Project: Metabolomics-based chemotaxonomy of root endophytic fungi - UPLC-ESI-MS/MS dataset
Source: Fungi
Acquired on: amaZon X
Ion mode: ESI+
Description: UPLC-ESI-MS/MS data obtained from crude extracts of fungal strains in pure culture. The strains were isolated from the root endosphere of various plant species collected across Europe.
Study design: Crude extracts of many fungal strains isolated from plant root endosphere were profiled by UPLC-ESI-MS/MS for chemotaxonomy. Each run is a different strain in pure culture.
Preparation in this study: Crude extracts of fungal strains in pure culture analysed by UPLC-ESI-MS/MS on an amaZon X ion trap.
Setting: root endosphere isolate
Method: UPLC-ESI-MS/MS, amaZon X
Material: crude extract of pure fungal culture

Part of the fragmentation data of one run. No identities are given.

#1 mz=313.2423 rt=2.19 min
{104.084, 60}; {123.125, 77}; {137.138, 60}; {149.120, 49}; {151.133, 47}; {172.087, 48}; {213.053, 75}; {237.133, 100}; {243.042, 48}; {248.961, 53}; {267.117, 45}; {268.863, 39}; {269.888, 72}; {286.116, 38}; {290.084, 59}; {290.994, 63}; {293.296, 42}; {293.898, 46}; {295.100, 40}; {297.078, 53}; {297.993, 48}; {300.244, 44}

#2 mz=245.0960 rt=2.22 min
{109.053, 14}; {120.040, 46}; {135.023, 12}; {143.991, 10}; {150.990, 12}; {177.116, 11}; {182.977, 32}; {186.136, 100}; {187.078, 10}; {188.908, 16}; {189.214, 10}; {201.054, 17}; {209.091, 25}; {211.117, 10}; {213.022, 9}; {215.150, 25}; {217.098, 39}; {220.830, 8}; {224.992, 12}; {225.897, 22}; {227.078, 25}; {227.971, 15}

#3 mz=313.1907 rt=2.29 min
{109.053, 18}; {123.097, 13}; {125.067, 13}; {133.022, 66}; {135.140, 20}; {147.091, 18}; {178.116, 13}; {180.990, 15}; {202.084, 34}; {239.085, 12}; {253.039, 13}; {257.077, 33}; {257.254, 15}; {266.791, 12}; {267.059, 15}; {270.991, 15}; {279.179, 36}; {285.145, 20}; {295.107, 100}; {295.241, 16}; {297.096, 13}; {297.816, 23}

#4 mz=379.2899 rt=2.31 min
{139.074, 21}; {143.120, 29}; {157.101, 79}; {159.184, 41}; {171.123, 46}; {191.022, 18}; {195.087, 25}; {199.159, 28}; {211.077, 37}; {251.303, 25}; {252.089, 45}; {253.115, 100}; {295.237, 48}; {307.243, 34}; {309.222, 64}; {318.844, 18}; {325.679, 30}; {334.111, 52}; {335.103, 21}; {346.931, 18}; {356.132, 20}; {360.951, 36}

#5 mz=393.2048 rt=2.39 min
{149.014, 42}; {199.014, 21}; {211.204, 16}; {225.059, 20}; {226.928, 14}; {251.080, 15}; {267.177, 37}; {268.093, 100}; {269.082, 15}; {283.036, 20}; {284.772, 14}; {309.328, 21}; {320.062, 36}; {331.940, 15}; {335.135, 24}; {350.837, 16}; {352.678, 16}; {353.053, 35}; {376.265, 75}; {377.191, 30}; {383.991, 14}; {387.084, 15}

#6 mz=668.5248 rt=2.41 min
{196.012, 9}; {199.886, 11}; {210.139, 100}; {214.063, 31}; {228.086, 38}; {412.241, 9}; {415.098, 10}; {455.175, 13}; {541.161, 39}; {542.301, 26}; {583.835, 15}; {595.991, 9}; {605.970, 12}; {607.026, 10}; {620.865, 8}; {621.855, 25}; {623.815, 13}; {629.086, 10}; {640.327, 22}; {642.116, 22}; {649.606, 10}; {649.939, 21}

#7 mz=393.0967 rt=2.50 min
{148.981, 44}; {166.965, 14}; {171.091, 16}; {241.108, 17}; {249.202, 15}; {251.195, 50}; {259.778, 14}; {265.267, 23}; {267.091, 27}; {268.111, 100}; {269.181, 62}; {279.112, 27}; {333.871, 20}; {369.858, 15}; {370.401, 14}; {373.054, 24}; {373.340, 16}; {374.139, 24}; {375.373, 51}; {376.287, 52}; {377.799, 18}; {390.397, 16}

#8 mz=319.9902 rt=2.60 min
{152.928, 9}; {162.000, 30}; {165.053, 7}; {179.161, 10}; {189.996, 19}; {195.118, 19}; {261.960, 8}; {263.237, 10}; {266.960, 8}; {271.209, 7}; {272.032, 10}; {277.937, 7}; {290.070, 100}; {291.040, 12}; {292.900, 8}; {295.721, 22}; {297.824, 8}; {299.987, 15}; {300.261, 16}; {301.103, 27}; {301.978, 12}; {303.086, 17}

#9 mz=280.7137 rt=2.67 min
{120.118, 2}; {122.897, 2}; {148.027, 2}; {152.998, 6}; {154.014, 4}; {174.991, 2}; {178.997, 2}; {180.039, 100}; {181.029, 10}; {182.072, 17}; {217.163, 3}; {222.139, 2}; {230.040, 5}; {234.111, 4}; {245.188, 5}; {248.119, 2}; {249.078, 2}; {252.127, 4}; {253.024, 2}; {261.112, 4}; {263.168, 5}; {264.051, 6}

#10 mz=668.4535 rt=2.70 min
{196.091, 31}; {210.132, 100}; {211.082, 17}; {228.200, 20}; {282.081, 23}; {359.928, 18}; {404.678, 24}; {410.928, 18}; {412.923, 28}; {455.258, 30}; {484.709, 17}; {540.419, 18}; {541.286, 21}; {563.773, 19}; {604.863, 38}; {610.178, 22}; {621.429, 20}; {622.806, 32}; {631.982, 19}; {640.369, 37}; {650.955, 21}; {659.616, 22}

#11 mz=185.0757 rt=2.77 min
{111.145, 11}; {115.115, 11}; {121.109, 50}; {141.907, 24}; {147.145, 100}; {149.022, 75}; {159.918, 22}; {161.083, 15}; {164.893, 6}; {165.121, 95}; {165.957, 10}; {166.966, 7}; {167.150, 4}

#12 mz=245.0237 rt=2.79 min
{116.991, 10}; {120.066, 100}; {126.991, 8}; {131.061, 13}; {135.019, 31}; {143.002, 11}; {152.945, 9}; {164.990, 9}; {166.943, 7}; {173.015, 15}; {183.012, 48}; {186.176, 95}; {199.080, 15}; {203.179, 14}; {203.834, 7}; {209.068, 22}; {210.949, 9}; {215.030, 28}; {217.052, 82}; {219.991, 14}; {226.738, 12}; {227.010, 9}

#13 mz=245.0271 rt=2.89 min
{103.092, 24}; {116.116, 8}; {120.039, 100}; {121.147, 17}; {142.897, 13}; {144.991, 8}; {175.039, 9}; {183.063, 76}; {186.180, 36}; {187.167, 15}; {189.036, 17}; {193.115, 14}; {194.928, 15}; {199.200, 10}; {208.900, 19}; {215.097, 30}; {217.085, 67}; {225.110, 12}; {226.991, 19}; {227.221, 10}; {228.896, 10}; {241.928, 9}

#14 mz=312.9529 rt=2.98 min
{109.140, 4}; {117.057, 7}; {133.069, 4}; {137.085, 5}; {145.026, 76}; {146.051, 9}; {160.083, 3}; {177.027, 100}; {177.931, 10}; {188.001, 69}; {189.054, 10}; {206.962, 6}; {233.055, 4}; {236.241, 4}; {237.117, 4}; {257.194, 4}; {267.055, 3}; {268.070, 4}; {293.204, 5}; {295.963, 4}; {297.298, 6}; {303.147, 3}

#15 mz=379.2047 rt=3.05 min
{129.150, 27}; {143.045, 38}; {159.074, 40}; {171.154, 63}; {190.964, 34}; {197.118, 50}; {201.227, 25}; {225.077, 41}; {251.247, 43}; {253.153, 100}; {265.111, 34}; {278.897, 26}; {293.122, 30}; {309.006, 26}; {323.107, 28}; {334.051, 85}; {335.236, 29}; {336.678, 41}; {357.962, 25}; {360.092, 28}; {361.940, 52}; {363.254, 31}

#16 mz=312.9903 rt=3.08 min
{117.070, 10}; {133.056, 15}; {137.111, 11}; {145.014, 86}; {149.141, 8}; {163.049, 7}; {167.024, 10}; {177.028, 100}; {177.927, 16}; {178.153, 6}; {179.119, 7}; {187.152, 7}; {188.036, 62}; {194.941, 6}; {237.101, 11}; {240.148, 11}; {276.835, 7}; {293.024, 12}; {293.220, 17}; {295.069, 39}; {296.286, 7}; {310.959, 7}

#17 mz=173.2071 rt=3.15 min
{152.827, 47}; {153.238, 100}; {170.054, 89}

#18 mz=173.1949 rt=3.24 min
{111.125, 1}; {113.017, 6}; {126.928, 23}; {130.912, 28}; {149.085, 21}; {153.011, 100}; {153.834, 21}; {154.932, 36}

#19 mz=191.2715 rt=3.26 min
{106.010, 5}; {133.052, 2}; {135.831, 1}; {161.209, 20}; {171.928, 5}; {173.023, 100}; {174.052, 4}

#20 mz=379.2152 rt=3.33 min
{157.044, 91}; {159.088, 100}; {171.082, 30}; {173.077, 57}; {183.049, 42}; {199.187, 33}; {208.970, 32}; {211.081, 44}; {229.774, 38}; {239.210, 30}; {251.233, 48}; {252.039, 62}; {253.187, 70}; {296.147, 33}; {334.011, 32}; {343.103, 34}; {344.022, 34}; {357.241, 39}; {359.040, 43}; {359.920, 35}; {360.930, 57}; {364.175, 46}

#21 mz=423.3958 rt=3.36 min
{144.969, 31}; {186.897, 38}; {238.971, 33}; {282.113, 34}; {319.022, 38}; {336.105, 37}; {355.139, 40}; {363.891, 51}; {377.014, 25}; {379.072, 33}; {379.335, 24}; {380.995, 29}; {382.174, 30}; {385.007, 29}; {386.039, 49}; {388.116, 36}; {389.053, 28}; {391.138, 38}; {395.056, 35}; {405.068, 100}; {405.323, 61}; {414.062, 36}

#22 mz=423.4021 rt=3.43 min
{164.928, 17}; {180.113, 17}; {259.022, 19}; {274.928, 23}; {296.023, 17}; {306.960, 22}; {337.052, 39}; {338.087, 16}; {354.986, 17}; {365.167, 32}; {378.183, 20}; {379.100, 100}; {379.730, 25}; {381.741, 18}; {394.208, 19}; {402.095, 30}; {404.005, 50}; {404.653, 25}; {405.107, 41}; {407.022, 22}; {407.213, 28}; {421.022, 17}

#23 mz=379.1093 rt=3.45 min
{157.169, 34}; {159.085, 39}; {171.077, 37}; {173.022, 15}; {180.089, 15}; {211.133, 24}; {251.108, 100}; {252.116, 21}; {253.155, 53}; {293.203, 50}; {295.157, 35}; {297.172, 20}; {316.851, 19}; {317.066, 23}; {317.991, 18}; {349.921, 24}; {359.074, 40}; {360.102, 36}; {361.123, 27}; {361.300, 26}; {361.706, 16}; {362.304, 21}

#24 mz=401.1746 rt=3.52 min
{127.046, 8}; {133.072, 100}; {134.117, 8}; {145.084, 73}; {147.116, 14}; {163.073, 11}; {171.080, 12}; {177.071, 41}; {188.776, 12}; {189.054, 46}; {195.092, 35}; {201.080, 7}; {207.074, 30}; {215.057, 20}; {239.084, 17}; {251.102, 54}; {295.129, 38}; {313.183, 48}; {339.125, 9}; {357.098, 39}; {383.074, 18}; {390.343, 8}

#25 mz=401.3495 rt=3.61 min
{131.099, 6}; {133.038, 100}; {145.042, 40}; {162.952, 11}; {171.030, 15}; {177.068, 36}; {189.002, 29}; {195.080, 15}; {207.100, 33}; {208.078, 5}; {215.116, 18}; {239.108, 20}; {251.050, 36}; {269.115, 5}; {295.127, 29}; {313.119, 47}; {314.145, 11}; {339.175, 19}; {357.189, 47}; {358.183, 7}; {383.152, 19}; {384.206, 6}

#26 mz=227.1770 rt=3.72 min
{126.991, 3}; {135.115, 1}; {136.959, 2}; {151.085, 2}; {153.015, 10}; {165.039, 16}; {166.022, 4}; {167.012, 100}; {167.847, 2}; {183.008, 75}; {208.900, 4}

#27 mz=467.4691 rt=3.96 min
{189.084, 8}; {222.022, 9}; {230.091, 7}; {254.022, 7}; {261.004, 18}; {273.081, 23}; {335.142, 16}; {367.025, 9}; {369.804, 16}; {392.022, 13}; {396.148, 25}; {405.041, 8}; {405.213, 12}; {423.188, 100}; {423.508, 12}; {424.155, 18}; {436.915, 7}; {437.803, 13}; {448.237, 8}; {449.175, 20}; {450.335, 17}; {450.897, 8}

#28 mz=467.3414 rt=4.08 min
{233.062, 39}; {234.037, 100}; {236.000, 9}; {240.041, 6}; {282.986, 7}; {287.272, 14}; {288.897, 6}; {313.216, 8}; {317.178, 6}; {333.929, 8}; {377.084, 6}; {379.084, 12}; {402.147, 9}; {404.900, 6}; {405.122, 7}; {423.193, 42}; {423.997, 9}; {447.928, 8}; {449.166, 15}; {450.089, 10}; {459.086, 6}; {465.555, 7}

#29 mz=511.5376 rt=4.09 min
{215.244, 6}; {273.013, 6}; {284.867, 8}; {318.040, 5}; {335.147, 9}; {379.097, 7}; {405.129, 8}; {423.120, 10}; {424.209, 6}; {449.219, 13}; {452.741, 5}; {467.217, 100}; {468.155, 16}; {469.209, 10}; {473.928, 6}; {477.272, 6}; {477.777, 8}; {491.216, 15}; {491.931, 6}; {492.197, 34}; {492.357, 11}; {493.180, 7}

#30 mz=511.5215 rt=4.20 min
{213.986, 10}; {217.013, 16}; {248.929, 9}; {257.959, 30}; {286.085, 14}; {290.960, 12}; {304.991, 15}; {316.991, 9}; {335.241, 10}; {349.146, 37}; {361.835, 18}; {377.115, 9}; {379.127, 18}; {423.286, 10}; {467.097, 100}; {467.356, 72}; {468.237, 62}; {476.116, 21}; {492.206, 76}; {493.019, 15}; {493.429, 17}; {495.135, 21}
